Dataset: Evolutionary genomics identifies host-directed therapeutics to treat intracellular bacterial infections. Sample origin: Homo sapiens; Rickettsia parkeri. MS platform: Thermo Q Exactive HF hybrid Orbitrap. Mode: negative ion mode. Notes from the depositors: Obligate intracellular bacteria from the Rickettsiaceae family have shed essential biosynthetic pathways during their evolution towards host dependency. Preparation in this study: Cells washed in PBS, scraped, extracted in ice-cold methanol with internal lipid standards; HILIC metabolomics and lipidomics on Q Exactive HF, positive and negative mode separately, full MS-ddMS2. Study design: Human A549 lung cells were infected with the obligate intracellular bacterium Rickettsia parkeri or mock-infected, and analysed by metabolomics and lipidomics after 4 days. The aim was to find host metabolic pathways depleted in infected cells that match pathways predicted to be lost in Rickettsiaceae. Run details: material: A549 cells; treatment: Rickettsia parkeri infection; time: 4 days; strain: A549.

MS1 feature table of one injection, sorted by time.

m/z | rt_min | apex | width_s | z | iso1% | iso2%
260.0962 | 5.82 | 3.7e5 | 5 | - | - | -
883.5351 | 5.82 | 2.4e5 | 3 | 1 | 54 | -
61.9882 | 5.83 | 1.3e6 | 1 | - | - | -
116.9285 | 5.83 | 4.0e5 | 1 | - | - | -
300.0775 | 5.83 | 1.6e5 | 4 | - | - | -
859.5351 | 5.84 | 2.4e5 | 4 | 1 | 50 | -
732.4831 | 5.85 | 2.0e5 | 3 | 1 | 46 | 13
857.5195 | 5.85 | 1.3e5 | 2 | 1 | 48 | -
87.0088 | 5.87 | 4.5e5 | 2 | - | - | -
861.5501 | 5.87 | 2.2e5 | 4 | 1 | 46 | -
126.8809 | 5.89 | 1.6e5 | 2 | - | - | -
833.5197 | 5.90 | 2.4e5 | 2 | 1 | 51 | -
116.9285 | 5.90 | 4.8e5 | 7 | - | - | -
197.8079 | 5.90 | 1.5e5 | 19 | - | - | -
835.5338 | 5.90 | 1.1e5 | 3 | 1 | 43 | 17
91.0200 | 5.91 | 2.2e5 | 3 | - | - | -
195.8108 | 5.92 | 1.4e5 | 19 | - | - | -
126.8809 | 5.93 | 2.1e5 | 5 | - | - | -
386.8413 | 5.96 | 1.5e5 | 26 | - | - | -
273.1456 | 5.97 | 1.1e5 | 4 | - | - | -
197.8898 | 5.97 | 1.0e5 | 18 | - | - | -
87.0088 | 5.98 | 4.2e5 | 6 | - | - | -
173.0454 | 5.98 | 2.9e5 | 8 | 1 | 8 | -
140.9860 | 5.98 | 2.8e5 | 64 | - | - | -
126.8809 | 5.98 | 2.2e5 | 1 | - | - | -
188.9331 | 5.98 | 1.5e5 | 116 | - | - | -
214.8799 | 5.98 | 1.3e5 | 17 | - | - | -
146.9385 | 5.99 | 1.0e6 | 130 | - | - | -
233.1043 | 5.99 | 1.7e5 | 5 | - | - | -
128.9595 | 5.99 | 1.5e5 | 68 | - | - | -
61.9882 | 5.99 | 1.3e6 | 1 | - | - | -
116.9285 | 5.99 | 4.5e5 | 20 | - | - | -
180.8996 | 5.99 | 4.2e5 | 26 | - | - | -
102.9487 | 6.00 | 2.0e5 | 125 | - | - | -
240.9109 | 6.00 | 1.9e5 | 20 | - | - | -
96.9696 | 6.00 | 5.3e5 | 38 | - | - | -
126.9049 | 6.03 | 6.8e5 | 9 | - | - | -
94.9808 | 6.03 | 1.9e5 | 13 | - | - | -
315.8334 | 6.03 | 1.1e5 | 19 | - | - | -
143.8650 | 6.03 | 1.1e5 | 18 | - | - | -
185.8656 | 6.03 | 1.1e5 | 18 | - | - | -
316.1666 | 6.03 | 1.9e5 | 2 | 1 | 15 | -
152.0828 | 6.03 | 1.8e5 | 4 | - | - | -
191.8551 | 6.03 | 1.7e5 | 18 | - | - | -
141.8679 | 6.03 | 1.7e5 | 18 | - | - | -
164.0387 | 6.04 | 1.6e5 | 5 | - | - | -
182.8965 | 6.04 | 1.4e5 | 26 | - | - | -
279.1480 | 6.04 | 1.3e5 | 4 | 1 | 17 | 32
343.0962 | 6.05 | 1.1e5 | 3 | - | - | -
148.0073 | 6.05 | 1.9e5 | 11 | - | - | -
161.8424 | 6.06 | 1.3e5 | 19 | - | - | -
61.9882 | 6.06 | 1.3e6 | 2 | - | - | -
96.9696 | 6.06 | 5.5e5 | 6 | - | - | -
91.0195 | 6.06 | 2.5e5 | 1 | - | - | -
128.8780 | 6.06 | 1.7e5 | 20 | - | - | -
163.8395 | 6.07 | 1.2e5 | 18 | - | - | -
91.0051 | 6.07 | 1.9e5 | 3 | - | - | -
61.9882 | 6.10 | 1.2e6 | 2 | - | - | -
227.1037 | 6.10 | 6.5e5 | 5 | 1 | 10 | -
170.8708 | 6.10 | 4.4e5 | 20 | - | - | -
158.8467 | 6.10 | 3.8e5 | 18 | - | - | -
91.0200 | 6.10 | 2.1e5 | 2 | - | - | -
146.9659 | 6.10 | 1.5e5 | 17 | - | - | -
258.9158 | 6.11 | 1.8e5 | 25 | - | - | -
102.9568 | 6.11 | 1.3e5 | 24 | - | - | -
136.9097 | 6.12 | 1.6e5 | 27 | - | - | -
189.8580 | 6.13 | 1.1e6 | 18 | - | - | -
126.9049 | 6.13 | 5.9e5 | 3 | - | - | -
172.8678 | 6.13 | 3.0e5 | 19 | - | - | -
126.8809 | 6.13 | 2.6e5 | 11 | - | - | -
263.1401 | 6.13 | 1.9e5 | 4 | 1 | 14 | -
61.9882 | 6.15 | 1.3e6 | 4 | - | - | -
126.9052 | 6.17 | 5.5e5 | 2 | - | - | -
87.0087 | 6.18 | 4.8e5 | 2 | - | - | -
274.0933 | 6.19 | 6.7e5 | 7 | 1 | 13 | -
512.2726 | 6.19 | 3.5e5 | 2 | 1 | 30 | -
277.1557 | 6.19 | 6.8e5 | 3 | 1 | 16 | -
441.2355 | 6.19 | 1.2e5 | 2 | - | - | -
61.9882 | 6.20 | 9.5e5 | 2 | - | - | -
316.1665 | 6.20 | 1.6e5 | 2 | 1 | 13 | -
183.0773 | 6.20 | 1.1e5 | 4 | - | - | -
161.0455 | 6.21 | 1.1e6 | 10 | 1 | 7 | -
171.0330 | 6.21 | 1.3e5 | 4 | - | - | -
181.0618 | 6.22 | 1.2e6 | 4 | 1 | 8 | -
227.0673 | 6.22 | 2.6e5 | 4 | - | - | -
449.1428 | 6.23 | 2.5e5 | 4 | 1 | 18 | -
351.1440 | 6.23 | 2.1e5 | 3 | - | - | -
439.1139 | 6.23 | 1.9e5 | 5 | 1 | 20 | 26
361.1730 | 6.23 | 1.1e5 | 3 | 1 | 15 | -
403.1372 | 6.23 | 1.3e5 | 5 | 1 | 23 | -
91.0068 | 6.23 | 1.4e5 | 7 | - | - | -
61.9882 | 6.27 | 1.0e6 | 4 | - | - | -
90.9875 | 6.27 | 2.4e5 | 4 | - | - | -
157.0134 | 6.27 | 1.2e5 | 3 | - | - | -
165.0224 | 6.27 | 2.4e5 | 29 | - | - | -
227.0166 | 6.27 | 2.0e5 | 3 | - | - | -
225.0195 | 6.27 | 1.9e5 | 3 | - | - | -
129.9943 | 6.27 | 1.8e5 | 3 | - | - | -
252.0384 | 6.27 | 1.6e5 | 3 | - | - | -
131.9914 | 6.27 | 1.2e5 | 3 | - | - | -
91.0192 | 6.28 | 2.5e5 | 4 | - | - | -
256.0988 | 6.28 | 2.2e5 | 4 | 1 | 15 | -
135.0309 | 6.28 | 1.4e5 | 5 | - | - | -
381.0665 | 6.28 | 1.1e5 | 7 | - | - | -
61.9882 | 6.28 | 1.2e6 | 2 | - | - | -
303.0501 | 6.29 | 1.2e6 | 8 | - | - | -
335.0610 | 6.29 | 3.8e5 | 9 | - | - | -
325.0321 | 6.29 | 1.4e5 | 10 | - | - | -
330.0692 | 6.30 | 5.6e5 | 8 | 1 | 13 | -
126.8808 | 6.30 | 1.1e5 | 2 | - | - | -
348.1929 | 6.31 | 1.3e5 | 4 | - | - | -
116.9284 | 6.32 | 4.0e5 | 20 | - | - | -
535.1545 | 6.32 | 3.9e5 | 6 | 1 | 24 | 7
61.9882 | 6.32 | 1.1e6 | 2 | - | - | -
96.9696 | 6.32 | 5.2e5 | 8 | - | - | -
413.0039 | 6.32 | 3.6e5 | 9 | - | - | -
571.1312 | 6.32 | 1.8e5 | 7 | 1 | 25 | 35
304.0539 | 6.32 | 1.3e5 | 8 | 1 | 14 | -
402.9749 | 6.32 | 1.3e5 | 7 | - | - | -
305.0471 | 6.33 | 3.7e5 | 9 | - | - | -
365.0504 | 6.33 | 1.7e5 | 8 | - | - | -
191.8550 | 6.36 | 1.2e5 | 8 | - | - | -
187.8609 | 6.36 | 1.1e6 | 8 | - | - | -
189.8580 | 6.36 | 6.8e5 | 8 | - | - | -
170.9968 | 6.36 | 5.6e5 | 16 | - | - | -
121.0294 | 6.36 | 4.9e5 | 5 | 1 | 8 | -
126.8809 | 6.36 | 1.5e5 | 7 | - | - | -
546.2842 | 6.36 | 1.3e5 | 5 | 1 | 34 | -
499.1254 | 6.36 | 1.3e5 | 6 | - | - | -
290.8920 | 6.37 | 3.8e5 | 4 | 1 | 9 | 60
230.1033 | 6.38 | 1.9e5 | 3 | - | - | -
544.2680 | 6.39 | 2.1e5 | 4 | 1 | 31 | -
61.9882 | 6.40 | 1.2e6 | 4 | - | - | -
649.3363 | 6.41 | 2.0e5 | 3 | 1 | 34 | 22
712.4369 | 6.42 | 1.1e5 | 4 | 1 | 39 | -
126.9049 | 6.43 | 6.4e5 | 30 | - | - | -
520.2683 | 6.43 | 3.3e5 | 4 | 1 | 24 | -
647.3211 | 6.43 | 1.2e5 | 3 | 1 | 35 | -
229.9371 | 6.43 | 1.2e5 | 13 | - | - | -
61.9882 | 6.44 | 1.3e6 | 2 | - | - | -
635.3206 | 6.44 | 2.0e5 | 3 | 1 | 38 | -
330.9693 | 6.44 | 1.5e5 | 9 | - | - | -
645.3055 | 6.44 | 1.4e5 | 3 | 1 | 30 | -
314.2085 | 6.44 | 1.1e5 | 4 | - | - | -
623.3194 | 6.44 | 7.9e5 | 4 | 1 | 27 | -
237.0647 | 6.44 | 6.0e5 | 5 | 1 | 9 | 32
264.0837 | 6.44 | 4.9e5 | 5 | 1 | 12 | -
267.0210 | 6.44 | 1.7e5 | 5 | - | - | -
259.1298 | 6.44 | 1.5e5 | 3 | - | - | -
624.2250 | 6.44 | 1.3e5 | 3 | 1 | 37 | -
302.9910 | 6.44 | 1.0e5 | 6 | - | - | -
187.9417 | 6.45 | 3.1e5 | 16 | - | - | -
285.0004 | 6.45 | 2.0e5 | 11 | - | - | -
69.0348 | 6.45 | 1.4e5 | 3 | - | - | -
317.0065 | 6.45 | 1.4e5 | 11 | - | - | -
190.0178 | 6.45 | 1.3e5 | 14 | - | - | -
315.0812 | 6.45 | 1.2e5 | 4 | - | - | -
191.0196 | 6.45 | 1.1e5 | 5 | - | - | -
289.0863 | 6.46 | 5.6e5 | 10 | 1 | 11 | 7
197.0566 | 6.46 | 3.0e5 | 6 | 1 | 13 | -
232.9312 | 6.46 | 2.5e5 | 17 | - | - | -
91.0193 | 6.46 | 2.3e5 | 5 | - | - | -
643.2893 | 6.46 | 1.1e5 | 3 | 1 | 38 | -
510.3199 | 6.46 | 1.6e5 | 3 | 1 | 28 | -
61.9882 | 6.48 | 1.2e6 | 3 | - | - | -
90.9873 | 6.48 | 2.5e5 | 5 | - | - | -
607.2891 | 6.48 | 2.1e5 | 3 | 1 | 33 | -
299.0318 | 6.48 | 1.8e5 | 8 | - | - | -
165.0224 | 6.48 | 2.0e5 | 11 | - | - | -
150.0420 | 6.49 | 1.1e6 | 5 | 1 | 5 | -
496.2685 | 6.50 | 9.4e5 | 3 | 1 | 22 | 5
595.2894 | 6.50 | 6.9e5 | 3 | 1 | 29 | -
625.3366 | 6.50 | 1.5e5 | 3 | 1 | 35 | -
197.8079 | 6.50 | 1.3e5 | 3 | - | - | -
195.8107 | 6.50 | 1.2e5 | 4 | - | - | -
132.8678 | 6.51 | 9.7e5 | 41 | - | - | -
593.2737 | 6.52 | 4.5e5 | 3 | 1 | 30 | -
265.1324 | 6.52 | 1.4e5 | 3 | - | - | -
166.0178 | 6.53 | 1.3e5 | 4 | - | - | -
61.9882 | 6.53 | 1.2e6 | 4 | - | - | -
66.5921 | 6.53 | 3.2e5 | 2 | - | - | -
91.0202 | 6.53 | 2.5e5 | 2 | - | - | -
66.5933 | 6.53 | 1.9e5 | 2 | - | - | -
667.3082 | 6.53 | 1.7e5 | 3 | 1 | 30 | -
149.8302 | 6.53 | 1.2e5 | 2 | - | - | -
699.2455 | 6.54 | 1.3e5 | 3 | 1 | 31 | -
90.9874 | 6.55 | 2.3e5 | 2 | - | - | -
569.2734 | 6.56 | 5.8e5 | 3 | 1 | 29 | -
191.8550 | 6.56 | 1.3e5 | 2 | - | - | -
585.3051 | 6.56 | 1.2e5 | 2 | 1 | 28 | -
144.0301 | 6.56 | 1.1e5 | 7 | - | - | -
173.0041 | 6.57 | 1.4e5 | 21 | - | - | -
141.8679 | 6.57 | 1.2e5 | 2 | - | - | -
182.8964 | 6.57 | 1.0e5 | 3 | - | - | -
170.8707 | 6.58 | 5.6e5 | 2 | - | - | -
172.8678 | 6.58 | 3.0e5 | 3 | - | - | -
180.8995 | 6.58 | 3.0e5 | 4 | - | - | -
126.8809 | 6.58 | 2.8e5 | 3 | - | - | -
315.8333 | 6.58 | 2.1e5 | 3 | - | - | -
317.8302 | 6.58 | 1.5e5 | 3 | - | - | -
128.8779 | 6.58 | 1.5e5 | 2 | - | - | -
136.9096 | 6.58 | 1.1e5 | 3 | - | - | -
265.8508 | 6.58 | 1.7e5 | 2 | - | - | -
267.8479 | 6.58 | 1.1e5 | 3 | - | - | -
209.8336 | 6.60 | 8.5e5 | 2 | - | - | -
297.8690 | 6.60 | 8.4e5 | 3 | 1 | 7 | 93
179.8403 | 6.60 | 6.3e5 | 2 | - | - | -
181.8374 | 6.60 | 4.4e5 | 2 | - | - | -
215.8683 | 6.60 | 4.3e5 | 2 | - | - | -
261.8923 | 6.60 | 3.8e5 | 3 | - | - | -
217.8654 | 6.60 | 2.9e5 | 2 | - | - | -
263.8894 | 6.60 | 2.7e5 | 3 | - | - | -
125.8729 | 6.60 | 2.7e5 | 2 | - | - | -
301.8630 | 6.60 | 2.4e5 | 3 | - | - | -
161.8498 | 6.60 | 1.6e5 | 2 | - | - | -
203.8442 | 6.60 | 1.5e5 | 2 | - | - | -
154.9281 | 6.60 | 1.5e5 | 3 | - | - | -
163.8469 | 6.60 | 1.4e5 | 2 | - | - | -
183.8344 | 6.60 | 1.4e5 | 2 | - | - | -
127.8700 | 6.60 | 1.2e5 | 2 | - | - | -
193.8155 | 6.60 | 1.1e6 | 4 | - | - | -
166.8329 | 6.60 | 9.4e5 | 6 | 1 | 9 | 8
263.1400 | 6.60 | 8.1e5 | 3 | - | - | -
256.8219 | 6.60 | 7.1e5 | 4 | - | - | -
253.8267 | 6.60 | 5.4e5 | 4 | - | - | -
258.8188 | 6.60 | 5.3e5 | 4 | - | - | -
264.1489 | 6.60 | 4.4e5 | 2 | - | - | -
219.8452 | 6.60 | 4.3e5 | 4 | - | - | -
198.8082 | 6.60 | 4.1e5 | 4 | - | - | -
261.8131 | 6.60 | 4.0e5 | 3 | - | - | -
299.1166 | 6.60 | 3.7e5 | 2 | - | - | -
261.1277 | 6.60 | 3.4e5 | 2 | - | - | -
196.8113 | 6.60 | 3.2e5 | 4 | - | - | -
221.8423 | 6.60 | 3.0e5 | 4 | - | - | -
221.9028 | 6.60 | 2.8e5 | 4 | - | - | -
165.8363 | 6.60 | 2.4e5 | 6 | - | - | -
266.1455 | 6.60 | 1.9e5 | 2 | - | - | -
260.8158 | 6.60 | 1.8e5 | 4 | - | - | -
297.1044 | 6.60 | 1.6e5 | 1 | - | - | -
557.3100 | 6.60 | 1.4e5 | 2 | - | - | -
203.7989 | 6.60 | 1.4e5 | 5 | - | - | -
301.1137 | 6.60 | 1.4e5 | 1 | - | - | -
63.9560 | 6.60 | 1.0e5 | 4 | - | - | -
161.8423 | 6.61 | 1.0e6 | 4 | - | - | -
265.1324 | 6.61 | 9.2e5 | 2 | 1 | 16 | 32
163.8394 | 6.61 | 7.9e5 | 6 | - | - | -
327.1349 | 6.61 | 3.9e5 | 2 | 1 | 25 | -
159.8452 | 6.61 | 2.7e5 | 2 | - | - | -
363.1118 | 6.61 | 2.6e5 | 2 | - | - | -
311.1184 | 6.61 | 1.1e5 | 4 | - | - | -
132.9462 | 6.62 | 1.3e6 | 3 | - | - | -
134.9433 | 6.62 | 4.4e5 | 3 | - | - | -
78.9590 | 6.62 | 2.6e5 | 4 | - | - | -
191.0196 | 6.62 | 1.2e5 | 4 | - | - | -
174.8394 | 6.62 | 3.2e5 | 5 | - | - | -
172.8423 | 6.63 | 3.7e5 | 4 | - | - | -
174.9467 | 6.63 | 2.1e5 | 4 | - | - | -
176.8365 | 6.63 | 1.2e5 | 6 | - | - | -
208.9345 | 6.64 | 4.3e5 | 4 | - | - | -
210.9313 | 6.64 | 1.6e5 | 4 | - | - | -
162.8473 | 6.64 | 2.1e5 | 5 | - | - | -
293.1507 | 6.66 | 1.4e5 | 4 | - | - | -
89.9696 | 6.66 | 1.8e5 | 4 | - | - | -
162.8027 | 6.67 | 2.3e5 | 3 | - | - | -
138.8600 | 6.68 | 1.4e5 | 7 | - | - | -
136.8629 | 6.69 | 8.3e5 | 8 | - | - | -
249.0550 | 6.72 | 6.5e5 | 2 | 1 | 10 | -
285.0317 | 6.72 | 4.2e5 | 3 | 1 | 7 | 39
160.8358 | 6.72 | 1.3e5 | 4 | - | - | -
70.9460 | 6.73 | 1.1e6 | 4 | - | - | -
90.9881 | 6.73 | 1.5e5 | 7 | - | - | -
160.8804 | 6.73 | 2.1e5 | 3 | - | - | -
162.8780 | 6.73 | 2.0e5 | 3 | - | - | -
354.9858 | 6.73 | 1.5e5 | 8 | - | - | -
197.8602 | 6.73 | 1.1e5 | 5 | - | - | -
213.8797 | 6.75 | 1.5e5 | 8 | - | - | -
663.2923 | 6.76 | 2.8e5 | 3 | 1 | 35 | -
407.9889 | 6.76 | 1.2e5 | 6 | - | - | -
163.8973 | 6.76 | 1.0e5 | 12 | - | - | -
89.0244 | 6.77 | 1.3e6 | 2 | - | - | -
72.9431 | 6.77 | 9.8e5 | 10 | - | - | -
140.9757 | 6.77 | 8.9e5 | 15 | - | - | -
142.9727 | 6.77 | 8.6e5 | 10 | - | - | -
195.9760 | 6.77 | 7.9e5 | 9 | - | - | -
193.9789 | 6.77 | 5.5e5 | 9 | - | - | -
132.9001 | 6.77 | 4.8e5 | 10 | - | - | -
197.9730 | 6.77 | 3.6e5 | 9 | - | - | -
301.9824 | 6.77 | 2.9e5 | 8 | - | - | -
248.9792 | 6.77 | 2.3e5 | 8 | - | - | -
123.9491 | 6.77 | 2.2e5 | 11 | - | - | -
303.9795 | 6.77 | 2.1e5 | 7 | - | - | -
356.9830 | 6.77 | 2.1e5 | 6 | - | - | -
462.9892 | 6.77 | 1.7e5 | 6 | 1 | 41 | 61
250.9763 | 6.77 | 1.7e5 | 6 | - | - | -
355.9845 | 6.77 | 1.6e5 | 7 | - | - | -
74.9401 | 6.77 | 1.4e5 | 10 | - | - | -
409.9860 | 6.77 | 1.4e5 | 6 | 1 | 37 | -
265.8508 | 6.77 | 1.3e5 | 7 | - | - | -
106.9227 | 6.77 | 1.2e5 | 14 | - | - | -
299.9855 | 6.77 | 1.1e5 | 6 | - | - | -
357.9816 | 6.77 | 1.0e5 | 3 | - | - | -
154.8687 | 6.78 | 6.5e5 | 7 | - | - | -
157.8626 | 6.78 | 6.0e5 | 8 | - | - | -
156.8656 | 6.78 | 3.8e5 | 9 | - | - | -
150.8894 | 6.78 | 2.9e5 | 7 | - | - | -
151.8740 | 6.78 | 2.7e5 | 8 | - | - | -
194.9057 | 6.78 | 1.7e5 | 9 | - | - | -
329.4827 | 6.78 | 1.6e5 | 8 | - | - | -
328.4844 | 6.78 | 1.5e5 | 6 | - | - | -
694.6683 | 6.78 | 1.0e5 | 6 | - | - | -
108.9018 | 6.78 | 8.6e5 | 1 | - | - | -
145.9235 | 6.78 | 1.3e5 | 10 | - | - | -
327.4857 | 6.78 | 1.0e5 | 7 | - | - | -
197.7549 | 6.78 | 1.0e5 | 10 | - | - | -
168.8361 | 6.79 | 1.0e6 | 2 | - | - | -
174.8289 | 6.79 | 3.7e5 | 2 | - | - | -
133.9235 | 6.79 | 1.9e5 | 8 | - | - | -
330.4811 | 6.79 | 1.4e5 | 7 | - | - | -
176.8258 | 6.79 | 1.2e5 | 2 | - | - | -
87.9726 | 6.80 | 7.2e5 | 15 | - | - | -
89.9696 | 6.80 | 5.0e5 | 15 | - | - | -
144.9698 | 6.80 | 2.6e5 | 15 | - | - | -
116.9208 | 6.80 | 2.4e5 | 7 | - | - | -
125.9462 | 6.80 | 2.3e5 | 13 | - | - | -
134.9221 | 6.80 | 1.9e5 | 6 | - | - | -
246.9821 | 6.80 | 1.5e5 | 10 | - | - | -
82.9852 | 6.80 | 1.1e5 | 7 | - | - | -
152.8866 | 6.80 | 1.1e5 | 9 | - | - | -
120.9275 | 6.82 | 3.3e5 | 2 | - | - | -
195.0331 | 6.82 | 1.2e5 | 8 | - | - | -
110.9215 | 6.84 | 5.6e5 | 2 | - | - | -
110.8938 | 6.84 | 2.3e5 | 4 | - | - | -
160.8064 | 6.84 | 1.1e5 | 5 | - | - | -
110.8921 | 6.85 | 1.9e5 | 6 | - | - | -
292.8351 | 6.85 | 1.0e5 | 5 | - | - | -
161.9051 | 6.86 | 2.7e5 | 5 | - | - | -
332.6968 | 6.88 | 1.1e6 | 4 | - | - | -
114.8940 | 6.88 | 8.5e5 | 6 | - | - | -
146.8755 | 6.88 | 7.2e5 | 7 | - | - | -
237.8347 | 6.88 | 5.5e5 | 5 | - | - | -
262.7587 | 6.88 | 4.6e5 | 4 | - | - | -
239.8320 | 6.88 | 3.2e5 | 4 | - | - | -
406.6292 | 6.88 | 2.6e5 | 4 | - | - | -
218.9024 | 6.88 | 2.1e5 | 7 | - | - | -
269.9086 | 6.88 | 1.5e5 | 7 | - | - | -
122.9258 | 6.88 | 1.5e5 | 5 | - | - | -
324.9089 | 6.88 | 1.4e5 | 7 | - | - | -
398.8414 | 6.88 | 1.3e5 | 4 | - | - | -
484.5566 | 6.88 | 1.1e5 | 2 | - | - | -
267.9114 | 6.88 | 1.1e5 | 8 | - | - | -
311.7673 | 6.88 | 1.1e5 | 3 | - | - | -
485.9155 | 6.88 | 1.0e5 | 4 | - | - | -
334.6941 | 6.89 | 9.6e5 | 4 | - | - | -
330.6996 | 6.89 | 6.2e5 | 4 | - | - | -
336.6914 | 6.89 | 4.0e5 | 4 | - | - | -
408.6261 | 6.89 | 2.8e5 | 3 | - | - | -
410.6239 | 6.89 | 1.5e5 | 4 | - | - | -
482.5592 | 6.89 | 1.4e5 | 4 | - | - | -
338.6887 | 6.89 | 1.1e5 | 4 | - | - | -
480.5615 | 6.89 | 1.1e5 | 4 | - | - | -
144.8785 | 6.89 | 7.3e5 | 6 | - | - | -
188.8262 | 6.89 | 4.7e5 | 4 | - | - | -
235.8376 | 6.89 | 4.1e5 | 5 | - | - | -
216.9053 | 6.89 | 3.8e5 | 7 | - | - | -
214.9082 | 6.89 | 3.5e5 | 7 | - | - | -
148.8725 | 6.89 | 2.7e5 | 6 | - | - | -
163.9021 | 6.89 | 2.1e5 | 7 | - | - | -
290.8381 | 6.89 | 1.6e5 | 5 | - | - | -
343.8411 | 6.89 | 1.4e5 | 4 | - | - | -
271.9057 | 6.89 | 1.2e5 | 7 | - | - | -
241.8293 | 6.89 | 1.2e5 | 5 | - | - | -
345.8384 | 6.90 | 1.1e5 | 5 | - | - | -
404.6320 | 6.90 | 1.1e5 | 5 | - | - | -
375.9149 | 6.90 | 1.0e5 | 7 | - | - | -
110.8779 | 6.91 | 1.3e6 | 4 | - | - | -
108.9072 | 6.91 | 5.0e5 | 4 | - | - | -
290.7753 | 6.91 | 1.6e5 | 15 | - | - | -
322.9118 | 6.91 | 1.4e5 | 7 | - | - | -
288.7783 | 6.94 | 4.6e5 | 15 | - | - | -
162.8786 | 6.94 | 1.2e5 | 5 | - | - | -
166.8328 | 6.96 | 3.5e5 | 2 | - | - | -
150.8894 | 6.96 | 3.0e5 | 2 | - | - | -
162.8021 | 6.96 | 2.2e5 | 3 | - | - | -
82.9581 | 6.96 | 1.4e5 | 16 | - | - | -
158.8465 | 6.96 | 8.7e5 | 3 | - | - | -
132.8677 | 6.96 | 7.5e5 | 4 | - | - | -
68.9957 | 6.96 | 6.8e5 | 5 | - | - | -
163.8394 | 6.96 | 3.3e5 | 3 | - | - | -
162.7993 | 6.96 | 1.9e5 | 2 | - | - | -
132.9000 | 6.97 | 5.8e5 | 5 | - | - | -
194.9057 | 6.97 | 4.5e5 | 2 | - | - | -
162.8766 | 6.97 | 2.4e5 | 3 | - | - | -
144.9917 | 6.97 | 1.6e5 | 4 | - | - | -
138.8899 | 6.97 | 1.1e5 | 5 | - | - | -
247.1120 | 6.97 | 1.0e5 | 2 | - | - | -
151.8740 | 6.98 | 1.2e6 | 3 | - | - | -
132.9462 | 6.98 | 5.6e5 | 2 | - | - | -
88.0040 | 6.98 | 2.6e5 | 8 | - | - | -
158.8626 | 6.98 | 2.3e5 | 4 | - | - | -
208.9345 | 6.98 | 2.0e5 | 2 | - | - | -
